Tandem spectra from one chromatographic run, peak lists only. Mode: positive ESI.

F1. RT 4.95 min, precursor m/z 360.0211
65.978 1365
111.051 1566
116.051 1655
129.059 1544
139.059 1387
142.066 2170
143.094 1790
144.044 2238
145.045 2483
158.061 1544
170.059 2483
185.098 1387
185.131 1432
188.083 2305
189.103 1544
205.106 1722
215.086 1924
217.091 1477
226.072 3289
227.080 10000
228.079 3379
230.089 2147

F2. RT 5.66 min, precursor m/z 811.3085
184.077 646
226.897 1044
235.008 961
260.954 865
409.149 865
423.242 646
425.136 10000
425.224 756
426.139 1525
427.134 1498
430.689 1058
474.944 659
475.044 646
503.093 756
526.131 646
526.879 797
551.695 701
563.142 714
578.836 714
622.859 632
657.062 728
670.965 646

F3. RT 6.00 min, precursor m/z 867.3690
96.919 245
175.040 276
207.118 250
310.266 302
352.333 297
398.941 250
400.181 271
423.926 281
437.195 978
438.199 385
439.191 370
453.168 10000
453.267 396
454.171 2510
454.280 344
455.165 1458
456.174 1192
457.166 291
594.872 271
763.394 364
772.129 271
784.970 276

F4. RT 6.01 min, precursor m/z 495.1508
82.066 1534
84.075 996
100.999 1235
114.998 956
142.052 1334
148.032 1036
164.935 956
175.029 996
176.070 1116
213.042 876
233.074 876
313.281 1375
328.947 1235
386.172 1155
417.354 956
437.194 10000
438.198 3945
439.197 2351
478.130 897
478.382 936
478.452 1116
492.241 1176

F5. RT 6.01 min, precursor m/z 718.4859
182.957 1120
184.069 851
203.149 1041
213.158 994
271.010 867
272.764 1136
304.284 10000
305.289 4084
306.272 883
308.151 820
329.116 867
332.225 789
334.719 899
367.257 883
388.873 804
437.192 2445
438.192 2113
463.123 836
474.737 789
479.757 867
577.518 994
628.110 820

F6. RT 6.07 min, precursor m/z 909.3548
119.086 401
272.216 380
307.956 380
372.069 387
383.859 373
399.112 414
416.915 414
426.053 483
428.897 380
437.193 10000
437.891 435
438.196 4524
439.202 476
462.229 407
490.141 456
491.130 566
495.154 2487
496.875 394
497.148 615
499.165 905
500.191 456
576.143 380

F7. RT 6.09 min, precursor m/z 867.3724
453.168 10000
454.169 2781
455.170 1603

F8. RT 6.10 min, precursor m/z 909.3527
119.082 468
179.103 484
259.069 562
283.829 460
437.004 476
437.140 476
437.192 10000
437.253 741
437.988 414
438.198 4165
439.195 1006
490.008 523
491.131 1427
492.119 616
492.151 429
494.332 398
495.147 2979
496.158 749
497.151 967
499.164 2925
500.178 726
619.569 414

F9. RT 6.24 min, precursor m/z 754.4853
86.092 1295
142.949 1136
161.093 1250
177.121 1205
218.914 1409
227.095 1387
302.172 1364
308.326 1091
331.041 1068
339.259 1068
339.863 1023
357.997 1182
426.217 1205
437.194 10000
438.194 4546
525.152 1182
529.813 1068
565.192 1068
578.779 1409
602.114 1273
657.012 1046
710.967 1500

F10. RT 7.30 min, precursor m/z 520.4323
86.096 2445
93.069 901
98.985 1066
120.058 1342
123.115 956
124.999 2041
131.909 919
140.071 1085
164.935 1048
183.046 956
184.073 10000
240.057 1121
242.285 8862
243.286 2996
248.815 864
279.170 1140
320.176 1378
333.167 1048
335.119 901
337.010 883
423.119 1177
496.671 1158

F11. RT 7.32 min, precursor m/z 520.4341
95.084 814
113.138 710
121.029 917
124.997 814
168.067 651
183.999 1110
184.074 6182
205.154 636
231.012 1124
241.152 754
242.284 10000
243.147 873
243.286 2603
265.248 769
269.108 725
301.147 666
319.355 843
335.195 710
336.120 858
344.802 606
499.519 636
518.403 1006

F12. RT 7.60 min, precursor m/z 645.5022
141.127 2030
264.268 1245
284.882 961
297.991 1113
300.174 1398
316.088 1157
327.297 1135
341.297 961
344.265 1201
344.743 1113
345.236 10000
345.273 1157
346.240 3777
347.239 1376
350.305 1266
363.233 1092
385.321 1288
396.328 1157
421.171 1092
445.190 1245
506.264 1420
532.401 1070

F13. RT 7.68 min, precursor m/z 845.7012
87.041 991
158.967 1008
180.940 1025
183.102 889
184.073 10000
266.256 940
302.077 837
317.134 957
322.249 957
339.289 1094
345.228 872
437.314 1060
452.323 1008
461.151 1060
543.159 940
568.768 940
602.297 1248
629.074 854
639.212 1008
661.612 3982
662.611 957
717.462 837

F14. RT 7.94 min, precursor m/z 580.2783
85.103 2668
98.924 2121
107.971 2731
119.088 1960
135.114 1446
164.918 1832
226.036 1736
226.092 1703
343.227 1446
343.261 1607
377.174 1832
395.366 1800
405.187 1896
405.227 1575
437.199 1800
438.201 2442
445.204 1607
446.202 1607
486.227 1479
561.267 1896
577.407 1639
580.278 10000

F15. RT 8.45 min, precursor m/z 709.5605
185.076 627
215.060 611
238.216 467
296.346 602
310.315 500
349.852 611
353.267 10000
354.234 483
354.272 1476
356.832 467
378.298 458
378.328 636
379.279 6792
379.325 840
380.287 1450
381.288 467
394.285 509
565.546 560
573.501 738
578.520 483
626.381 467
706.335 627

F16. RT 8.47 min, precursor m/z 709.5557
107.083 1006
127.113 1157
191.118 1271
209.117 1290
210.931 1100
313.270 1499
330.932 1100
336.244 1575
349.209 1025
350.276 1119
353.267 8730
354.273 3416
366.152 1234
373.212 1044
377.143 1100
379.283 10000
380.284 5142
382.314 987
395.355 1119
461.259 1006
666.323 1082
692.457 1006

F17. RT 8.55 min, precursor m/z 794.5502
111.084 1156
184.075 10000
185.070 1813
259.177 1172
325.206 1781
341.303 1531
352.291 1453
353.282 1234
380.288 1453
437.185 1469
437.233 2703
438.248 1422
495.406 1625
535.439 1500
605.544 3032
606.550 3079
613.477 1296
614.532 1578
617.519 1656
635.525 1547
737.477 2047
739.487 1125

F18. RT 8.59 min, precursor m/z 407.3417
86.101 798
123.078 532
133.088 1385
182.087 1464
183.089 643
184.073 1274
193.124 543
196.114 554
201.165 621
246.154 554
251.158 554
257.188 576
259.934 632
262.259 554
264.268 920
270.124 643
275.136 521
286.266 676
321.237 521
376.163 743
391.319 710
407.342 10000

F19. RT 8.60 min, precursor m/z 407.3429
55.909 556
86.095 509
95.088 368
125.000 768
133.083 368
184.071 1215
189.114 470
194.203 517
202.032 470
210.070 345
231.127 549
236.764 376
244.168 384
264.270 1943
292.074 502
327.179 368
341.323 470
352.311 564
365.050 439
392.956 439
405.316 454
407.343 10000

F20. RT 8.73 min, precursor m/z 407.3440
89.057 835
113.060 835
121.068 835
121.108 1378
135.102 1088
144.075 932
150.136 1029
178.917 854
182.085 2019
184.072 2642
195.093 1010
196.933 971
201.128 815
225.038 1185
227.140 854
243.935 1243
264.270 1010
334.784 718
353.038 1126
360.186 854
405.319 971
407.341 10000

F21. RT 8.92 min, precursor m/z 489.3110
125.073 2246
161.131 1826
163.112 2156
182.194 1407
184.053 2125
197.178 1377
200.056 3113
202.045 2156
230.103 1677
233.071 1766
240.233 1587
307.105 1677
308.175 1437
318.091 1766
324.258 1527
346.277 1677
373.169 1886
388.310 1766
440.806 2065
486.437 1467
487.222 1377
489.312 10000

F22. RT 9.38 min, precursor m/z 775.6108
86.098 429
105.066 436
124.995 422
135.118 422
184.074 10000
185.080 1144
205.111 693
225.107 393
264.266 1036
282.281 479
299.317 443
321.283 400
562.566 429
574.544 679
592.556 529
598.985 500
599.501 586
600.509 522
605.532 457
632.641 565
771.548 415
775.610 486

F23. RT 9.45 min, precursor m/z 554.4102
87.040 1392
117.098 909
133.085 1501
157.121 2177
198.075 826
233.182 840
252.268 854
264.268 10000
265.271 2411
277.170 909
278.285 1501
280.280 868
282.278 1736
401.756 868
411.382 5718
412.393 1405
516.513 2245
534.524 2727
535.535 923
540.402 964
551.645 992
552.619 868

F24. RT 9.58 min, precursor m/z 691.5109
184.071 3953
186.078 1272
233.177 1292
235.816 1233
264.275 1116
265.164 1037
270.189 1370
276.192 1076
306.259 1135
366.137 1037
423.324 1350
548.529 1252
575.513 1116
591.405 1076
605.356 1605
675.689 1174
688.480 1213
688.616 1879
689.081 1252
689.445 1174
689.495 1664
691.508 10000

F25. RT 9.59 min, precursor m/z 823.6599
58.913 845
86.094 966
128.016 966
135.118 905
146.974 905
150.056 860
184.072 10000
185.074 860
186.078 995
203.123 845
383.294 980
423.234 845
423.322 3816
424.325 1599
425.331 920
562.486 1282
756.553 1433
757.557 890
764.486 1086
766.563 1267
820.661 1056
822.010 1464

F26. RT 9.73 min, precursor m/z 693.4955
87.045 10000
117.089 3264
145.084 2079
163.110 1289
175.140 2598
184.074 3804
187.127 1517
203.127 4448
204.081 1580
233.174 2683
234.183 1663
242.285 1289
261.168 2037
287.697 1289
291.211 1559
528.386 1289
568.406 1351
577.527 1517
655.499 1559
690.500 2515
691.515 1517
693.496 1663

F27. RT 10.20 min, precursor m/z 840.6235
87.928 744
111.119 758
115.075 916
149.091 773
157.126 787
176.131 987
184.073 10000
185.071 901
186.078 930
203.135 873
261.169 1416
262.057 844
287.189 887
291.221 1144
300.288 773
539.314 773
542.536 787
628.444 787
781.625 1230
782.570 5107
783.572 1874
838.690 1030

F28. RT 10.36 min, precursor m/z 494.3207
47.952 1292
124.094 1250
131.068 1147
147.118 1373
200.204 1332
229.181 1209
253.043 5269
254.049 2664
309.105 10000
310.101 1292
319.234 1373
365.166 7295
366.172 2213
382.812 1414
405.347 1127
406.199 1968
415.730 1434
421.222 1639
422.232 1229
434.319 1250
450.407 1250
451.327 1209

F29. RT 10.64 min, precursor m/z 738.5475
115.077 381
117.095 304
125.002 375
157.118 310
164.009 304
174.015 357
184.072 2747
185.076 316
186.077 340
233.171 381
239.238 351
283.293 410
313.263 310
353.182 381
358.136 299
497.344 316
599.504 626
600.502 410
615.503 632
735.475 381
736.456 521
738.549 10000

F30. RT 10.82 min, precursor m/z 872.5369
86.094 3123
117.090 3931
118.099 1681
146.986 2206
157.103 2729
165.163 1398
173.120 1420
175.130 1398
184.074 3516
186.124 2751
215.147 1398
218.917 1616
233.179 3057
234.177 1681
244.168 1398
599.496 1420
621.490 1616
745.474 1659
747.499 1594
804.553 10000
805.558 4104
811.585 1877

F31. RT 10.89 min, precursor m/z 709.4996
81.069 1459
144.118 1650
153.056 1818
166.061 1986
185.079 1339
186.077 1292
218.200 1459
221.193 1388
228.199 1794
318.283 1436
468.443 1747
495.254 1508
496.334 1364
510.531 1411
538.648 1292
580.291 1292
641.512 10000
642.513 4043
643.513 1316
663.473 1364
695.531 1436
706.801 1292

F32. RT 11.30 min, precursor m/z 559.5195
87.045 1730
111.038 1224
111.080 1013
123.045 1309
123.118 1456
127.116 1519
203.127 949
204.074 1097
219.144 1034
269.240 970
283.268 970
368.154 1582
400.862 949
462.145 1561
466.102 1055
471.413 992
487.365 1140
493.170 1266
511.998 1245
536.852 1646
556.531 1097
559.522 10000

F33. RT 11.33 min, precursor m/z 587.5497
111.078 1094
200.126 977
203.121 1044
233.154 1212
235.049 959
250.270 859
311.262 1212
313.321 859
321.142 977
331.227 875
374.762 1111
404.376 808
481.257 943
527.442 859
544.557 859
545.363 1700
566.243 926
572.456 993
580.858 909
584.594 1431
585.284 859
587.554 10000

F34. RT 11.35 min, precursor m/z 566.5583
98.095 1143
109.098 1357
115.073 1285
143.108 1339
185.109 1143
240.273 1179
241.217 1375
252.275 2322
264.233 1536
264.269 9697
281.294 1732
282.280 9858
282.312 1660
283.282 2769
288.150 1143
299.310 1643
309.328 3428
310.312 10000
311.316 4392
327.337 3555
548.541 1196
564.413 1179

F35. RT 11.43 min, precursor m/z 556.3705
87.041 7925
101.070 6343
111.115 6221
119.012 7441
132.107 8901
133.081 8779
198.870 6221
199.128 6099
264.268 7559
270.271 5488
283.893 6465
298.272 6099
320.991 6221
327.200 7197
336.259 6465
355.069 5854
464.282 6831
470.400 7803
515.411 5610
554.401 6343
554.564 10000
556.369 5977

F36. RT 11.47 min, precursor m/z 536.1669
147.066 6738
149.048 2898
150.046 1852
167.055 1669
254.254 1609
262.254 2079
281.052 8892
281.295 2581
282.053 1805
282.280 10000
283.047 2018
283.284 2034
299.062 9863
299.306 3567
300.064 3308
301.062 3718
326.966 1881
341.013 1836
344.975 5674
345.977 1503
359.030 4172
415.038 4309

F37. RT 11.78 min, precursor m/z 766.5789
109.100 1752
111.115 1752
163.084 1978
164.006 4265
184.074 4915
226.140 1780
288.257 2006
309.290 1949
381.293 1780
468.372 3530
493.382 2429
495.422 1892
577.525 3191
591.488 2090
619.628 1752
625.513 2966
631.488 2401
651.104 1780
721.486 2656
763.568 2062
764.508 2062
766.583 10000

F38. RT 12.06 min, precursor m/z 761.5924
68.932 568
75.050 757
85.112 559
117.088 613
139.155 532
157.122 550
183.978 631
184.029 685
184.073 10000
185.072 1389
206.144 559
222.019 595
248.252 631
263.291 577
263.901 658
299.061 604
416.031 559
504.248 604
542.101 595
602.524 595
623.498 803
761.597 947

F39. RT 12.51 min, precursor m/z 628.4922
90.974 1409
97.101 1241
131.043 1384
135.009 1409
148.959 1360
157.122 1886
158.119 1432
177.112 1312
205.188 1312
221.137 1193
226.954 1312
229.142 1337
299.066 1146
317.213 1289
367.344 1146
437.207 1169
560.506 10000
561.506 4512
562.501 1312
625.397 1122
626.566 1479
626.630 1146

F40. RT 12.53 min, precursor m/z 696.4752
87.045 1455
115.077 1361
118.969 1315
131.034 1315
158.960 1478
174.047 1338
175.132 1292
203.126 1385
245.272 1572
260.934 1620
291.197 1503
327.293 1691
513.040 1549
549.516 1526
560.500 10000
561.502 3779
563.505 1643
578.544 1315
599.516 2839
626.565 1503
629.514 1409
694.635 2418

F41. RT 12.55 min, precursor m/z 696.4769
81.035 757
87.044 880
162.996 784
219.214 853
261.167 1197
279.137 701
425.320 757
453.373 784
459.263 880
465.337 1004
493.318 812
553.981 729
560.502 10000
561.505 2695
562.364 743
562.509 798
577.545 949
589.343 715
596.465 784
675.648 715
694.451 908
694.631 1114

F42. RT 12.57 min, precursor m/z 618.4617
98.062 896
111.042 1111
134.087 1326
155.107 1093
177.124 896
242.288 1057
253.247 968
255.234 932
264.311 914
313.031 950
355.355 950
359.070 2168
495.990 860
532.503 1237
538.589 1039
560.507 10000
561.504 2222
562.501 950
565.878 896
573.345 1039
615.581 3638
616.580 1022

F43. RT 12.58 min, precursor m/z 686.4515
87.045 1824
89.061 1851
132.033 1326
147.054 1326
148.984 1464
152.108 1575
215.130 1658
218.932 1768
249.139 1243
258.161 2126
319.226 1326
418.260 1381
549.473 1437
560.498 10000
561.507 6411
562.516 2625
573.479 2238
574.493 1464
613.430 1685
631.512 1603
641.488 1437
684.586 2126

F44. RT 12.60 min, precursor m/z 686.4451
87.043 1248
97.042 906
101.068 923
113.129 1042
118.094 1060
133.090 1128
205.105 1162
282.280 1094
315.307 820
319.227 803
348.963 991
392.856 803
473.255 974
560.501 10000
561.503 5264
562.503 1538
573.486 906
601.814 854
641.580 991
651.518 957
684.438 923
684.556 1128

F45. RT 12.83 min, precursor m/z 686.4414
81.069 717
133.090 698
134.087 593
189.084 707
205.104 612
242.846 583
260.071 564
293.206 602
320.230 707
435.181 726
503.807 535
517.453 669
524.479 583
552.344 698
553.342 698
560.499 1931
561.509 841
609.415 880
617.508 707
650.110 583
666.460 889
686.439 10000

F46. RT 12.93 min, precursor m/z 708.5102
184.074 385
439.204 678
439.261 293
440.206 299
495.266 7520
495.326 278
496.269 2671
497.273 479
551.328 10000
552.330 3047
553.334 930
591.491 335
607.390 8584
607.482 422
608.392 3442
608.463 309
609.394 673
663.453 7524
664.456 1959
665.459 867
666.463 301
708.511 320

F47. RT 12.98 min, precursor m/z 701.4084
110.061 888
124.995 748
158.967 919
171.135 1106
184.074 10000
214.247 919
233.165 950
292.205 763
306.297 841
313.312 857
315.307 1075
342.944 826
365.300 934
409.314 1013
475.277 779
495.263 997
530.438 763
586.941 888
608.401 1573
699.304 795
699.372 841
701.411 3069

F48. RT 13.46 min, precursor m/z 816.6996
104.106 1389
183.804 944
183.882 1222
184.074 10000
185.075 1185
194.937 870
204.087 1037
220.929 1241
265.244 944
288.962 1166
298.862 833
350.900 833
422.844 944
457.767 870
496.337 1166
569.792 1055
640.739 963
670.699 852
700.623 1037
702.571 889
752.685 889
759.698 852

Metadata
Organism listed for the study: Homo sapiens
Mass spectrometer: maXis
Study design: Cultured microbial communities from cystic fibrosis sputum were grown in tubes and sectioned along an oxygen gradient. Tubes were treated with antibiotics (tobramycin) or left untreated, and sections were profiled by LC-MS.
Preparation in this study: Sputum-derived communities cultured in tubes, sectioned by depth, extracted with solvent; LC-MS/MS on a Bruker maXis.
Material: sputum culture section
Treatment: untreated
Data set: 3D WinCF Tubes
